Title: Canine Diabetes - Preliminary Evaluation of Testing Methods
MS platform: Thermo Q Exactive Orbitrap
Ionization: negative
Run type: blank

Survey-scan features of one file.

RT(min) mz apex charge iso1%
3.22 89.0746 6.2e4 - -
3.22 89.0767 4.5e4 - -
3.22 203.9830 2.8e4 - -
3.23 88.8999 4.8e4 - -
3.23 230.9757 2.3e4 - -
3.23 144.9775 3.1e4 - -
3.23 142.9750 2.1e4 - -
3.25 78.9586 2.5e4 - -
3.26 256.9004 2.5e4 - -
3.26 231.9553 2.1e4 - -
3.27 260.8975 2.1e4 - -
3.28 100.9879 1.3e5 - -
3.28 184.9702 2.8e4 - -
3.28 180.8810 2.5e4 - -
3.29 195.8109 2.5e4 - -
3.31 111.9733 2.6e4 - -
3.31 100.9879 1.2e5 - -
3.31 89.0751 7.5e4 - -
3.31 88.8990 6.4e4 - -
3.31 256.9006 2.6e4 - -
3.31 196.9410 2.4e4 - -
3.32 120.0019 2.5e4 - -
3.32 286.9332 3.3e4 - -
3.33 144.9447 2.4e4 - -
3.33 144.9916 2.2e4 - -
3.33 117.0193 3.2e4 - -
3.35 226.9276 2.1e4 - -
3.36 229.9157 2.5e4 - -
3.36 310.9315 2.4e4 - -
3.36 328.9075 2.6e4 - -
3.36 102.9486 2.6e4 - -
3.38 118.9922 2.8e4 - -
3.39 90.9801 3.4e4 - -
3.39 157.9786 3.3e4 - -
3.39 308.9152 2.3e4 - -
3.40 196.9205 8.0e4 - -
3.40 114.9896 2.1e4 - -
3.41 154.9741 3.1e4 - -
3.41 140.9860 4.0e4 - -
3.44 88.8991 5.3e4 - -
3.44 89.0770 2.1e4 - -
3.44 320.8861 2.0e4 - -
3.45 88.9009 2.7e4 - -
3.46 258.9152 2.4e4 - -
3.47 150.9827 2.1e4 - -
3.48 88.8990 6.4e4 - -
3.48 219.9492 2.2e4 - -
3.49 136.9098 2.5e4 - -
3.50 255.8220 2.9e4 - -
3.50 89.0754 6.2e4 - -
3.51 88.9012 3.6e4 - -
3.51 128.0353 2.4e4 - -
3.52 178.9777 4.4e4 - -
3.52 148.0250 2.8e4 - -
3.53 254.8846 2.6e4 - -
3.58 144.9774 3.0e4 - -
3.58 230.9755 2.1e4 - -
3.58 244.9285 2.1e4 - -
3.59 88.8995 4.1e4 - -
3.63 148.9545 7.5e4 - -
3.63 112.0039 2.6e4 - -
3.64 88.8996 6.4e4 - -
3.65 89.0767 4.3e4 - -
3.66 238.8916 2.5e4 - -
3.66 78.9586 2.2e4 - -
3.68 307.9288 6.4e4 - -
3.69 88.9004 2.3e4 - -
3.70 129.0194 2.7e4 - -
3.72 176.9359 5.5e4 - -
3.72 89.0765 3.7e4 - -
3.72 258.9156 2.6e4 - -
3.75 99.0083 2.6e4 - -
3.76 90.9801 3.3e4 - -
3.76 88.9011 3.1e4 - -
3.77 96.0087 2.5e4 - -
3.77 102.0195 2.4e4 - -
3.77 148.0250 2.6e4 - -
3.77 115.0400 2.2e4 - -
3.78 146.0094 2.1e4 - -
3.79 257.8189 2.7e4 - -
3.79 78.9585 2.7e4 - -
3.79 178.9778 4.2e4 - -
3.79 144.9446 2.2e4 - -
3.80 88.8990 6.2e4 - -
3.80 530.8795 3.2e4 - -
3.80 255.8220 2.7e4 - -
3.80 88.9012 5.0e4 - -
3.82 320.8858 2.1e4 - -
3.83 150.9826 2.1e4 - -
3.83 100.9879 1.2e5 - -
3.83 254.8844 2.4e4 - -
3.83 308.9301 2.2e4 - -
3.86 258.9152 2.2e4 - -
3.86 152.9584 3.7e4 - -
3.87 302.8982 2.4e4 - -
3.89 144.9774 3.1e4 - -
3.91 252.9067 2.3e4 - -
3.94 179.9867 2.2e4 - -
3.94 89.0748 7.7e4 - -
3.94 246.9444 2.8e4 - -
3.94 88.8990 6.5e4 - -
3.96 88.9009 3.3e4 - -
3.96 231.9314 2.5e4 - -
3.97 117.0192 3.0e4 - -
3.98 120.0019 2.5e4 - -
3.98 91.0271 2.5e4 - -
4.00 115.9989 2.5e4 - -
4.00 89.0745 5.1e4 - -
4.01 88.8993 5.9e4 - -
4.01 89.0765 3.7e4 - -
4.02 340.9370 2.4e4 - -
4.04 257.8190 3.1e4 - -
4.04 195.8107 2.8e4 - -
4.04 92.0251 2.3e4 - -
4.05 90.9801 3.4e4 - -
4.05 258.9153 2.2e4 - -
4.07 91.0269 3.1e4 - -
4.07 144.9916 2.6e4 - -
4.07 128.0353 2.3e4 - -
4.07 78.9587 2.9e4 - -
4.07 231.9314 2.5e4 - -
4.08 103.9988 2.2e4 - -
4.09 89.0751 6.5e4 - -
4.09 88.8989 6.2e4 - -
4.09 260.8973 2.4e4 - -
4.09 229.9158 2.1e4 - -
4.11 102.9486 2.3e4 - -
4.12 302.8981 2.6e4 - -
4.12 88.9005 4.6e4 - -
4.13 117.0191 2.8e4 - -
4.13 258.9152 2.3e4 - -
4.15 89.0766 3.9e4 - -
4.18 179.9867 2.0e4 - -
4.18 148.0250 2.4e4 - -
4.18 144.9447 2.3e4 - -
4.20 254.8843 2.6e4 - -
4.21 230.9555 2.5e4 - -
4.22 312.8950 2.8e4 - -
4.23 229.9631 2.3e4 - -
4.23 112.0039 2.1e4 - -
4.23 178.9777 4.6e4 - -
4.24 94.9945 2.6e4 - -
4.24 144.9915 2.4e4 - -
4.26 100.9879 1.1e5 - -
4.26 115.0400 2.5e4 - -
4.27 180.8809 2.7e4 - -
4.29 263.9390 2.4e4 - -
4.29 308.9152 2.3e4 - -
4.29 89.0752 4.4e4 - -
4.29 78.9585 2.4e4 - -
4.29 197.9401 2.1e4 - -
4.30 100.9878 1.2e5 - -
4.30 88.8989 4.5e4 - -
4.30 197.8079 2.3e4 - -
4.30 88.9009 2.7e4 - -
4.32 219.9492 2.3e4 - -
4.33 156.9625 3.9e4 - -
4.33 255.8218 2.6e4 - -
4.33 150.9828 2.3e4 - -
4.34 302.8981 2.4e4 - -
4.34 256.9006 2.4e4 - -
4.35 257.8191 2.4e4 - -
4.38 90.9802 3.4e4 - -
4.39 246.9444 2.8e4 - -
4.39 231.9316 2.3e4 - -
4.40 258.9148 2.7e4 - -
4.40 195.8108 2.2e4 - -
4.40 162.9884 2.9e4 - -
4.40 299.9172 2.1e4 - -
4.41 89.0750 6.7e4 - -
4.41 88.8992 6.3e4 - -
4.41 170.9417 2.9e4 - -
4.41 88.9012 4.8e4 - -
4.41 128.0353 2.5e4 - -
4.42 226.9274 2.5e4 - -
4.42 92.9277 2.4e4 - -
4.43 89.0768 3.3e4 - -
4.43 178.9779 3.9e4 - -
4.44 91.0270 2.8e4 - -
4.44 120.0018 2.5e4 - -
4.46 254.8844 2.6e4 - -
4.46 256.9006 2.3e4 - -
4.47 78.9585 2.4e4 - -
4.49 89.0754 4.1e4 - -
4.50 111.9733 3.2e4 - -
4.51 298.9165 1.1e5 - -
4.51 120.0019 2.2e4 - -
4.51 78.9585 2.7e4 - -
4.51 260.8972 2.2e4 - -
4.52 440.8852 2.1e4 - -
4.54 178.9778 3.8e4 - -
4.54 170.9417 2.8e4 - -
4.54 91.9951 2.1e4 - -
4.54 154.9284 2.0e4 - -
4.55 257.8190 3.0e4 - -
4.55 230.9756 2.2e4 - -
4.56 144.9447 2.1e4 - -
4.56 88.8992 4.5e4 - -
4.57 89.0750 4.1e4 - -
4.60 230.8984 2.1e4 - -
